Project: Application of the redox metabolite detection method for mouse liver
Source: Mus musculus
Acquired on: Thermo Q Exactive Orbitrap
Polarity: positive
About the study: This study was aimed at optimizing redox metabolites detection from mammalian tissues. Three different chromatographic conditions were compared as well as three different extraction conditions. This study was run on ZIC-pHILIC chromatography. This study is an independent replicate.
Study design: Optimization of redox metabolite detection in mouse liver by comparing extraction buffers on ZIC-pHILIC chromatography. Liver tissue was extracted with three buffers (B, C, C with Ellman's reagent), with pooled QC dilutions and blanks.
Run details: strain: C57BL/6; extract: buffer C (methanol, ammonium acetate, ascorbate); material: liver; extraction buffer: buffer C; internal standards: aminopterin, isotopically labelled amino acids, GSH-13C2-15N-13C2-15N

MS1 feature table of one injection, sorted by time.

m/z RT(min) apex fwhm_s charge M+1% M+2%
164.053 2.62 1.2e5 19 - - -
477.190 2.62 1.2e5 10 - - -
103.054 2.62 9.3e4 15 - - -
325.143 2.62 9.0e4 25 - - -
191.063 2.62 7.4e4 16 - - -
836.767 2.64 1.1e5 40 - - -
844.524 2.64 1.1e5 21 - - -
242.094 2.64 1.1e5 24 - - -
798.537 2.64 1.0e5 27 - - -
205.078 2.64 1.0e5 10 - - -
254.075 2.67 1.7e5 22 - - -
850.784 2.67 1.6e5 122 - - -
116.107 2.67 1.1e5 27 - - -
83.060 2.69 1.6e5 37 - - -
240.082 2.69 1.5e5 16 - - -
656.581 2.69 1.1e5 82 - - -
570.457 2.69 9.7e4 10 - - -
434.334 2.69 8.0e4 98 - - -
86.060 2.69 7.5e4 22 - - -
388.393 2.69 7.0e4 49 - - -
181.026 2.72 1.4e5 10 - - -
416.373 2.72 1.2e5 204 - - -
322.295 2.72 1.1e5 177 - - -
837.616 2.72 8.3e4 15 - - -
147.092 2.72 7.0e4 12 - - -
97.991 2.72 7.0e4 12 - - -
394.352 2.74 1.3e5 34 - - -
205.086 2.74 1.1e5 57 - - -
851.787 2.74 8.6e4 122 - - -
77.038 2.74 8.6e4 10 - - -
823.757 2.74 7.6e4 119 - - -
179.107 2.74 7.4e4 19 - - -
159.117 2.74 7.4e4 86 - - -
240.060 2.74 7.1e4 9 - - -
413.324 2.74 4.7e4 12 - - -
848.767 2.77 1.2e5 37 - - -
255.065 2.77 1.1e5 13 - - -
207.159 2.77 1.1e5 18 - - -
222.086 2.77 8.0e4 18 - - -
71.990 2.77 6.3e4 10 - - -
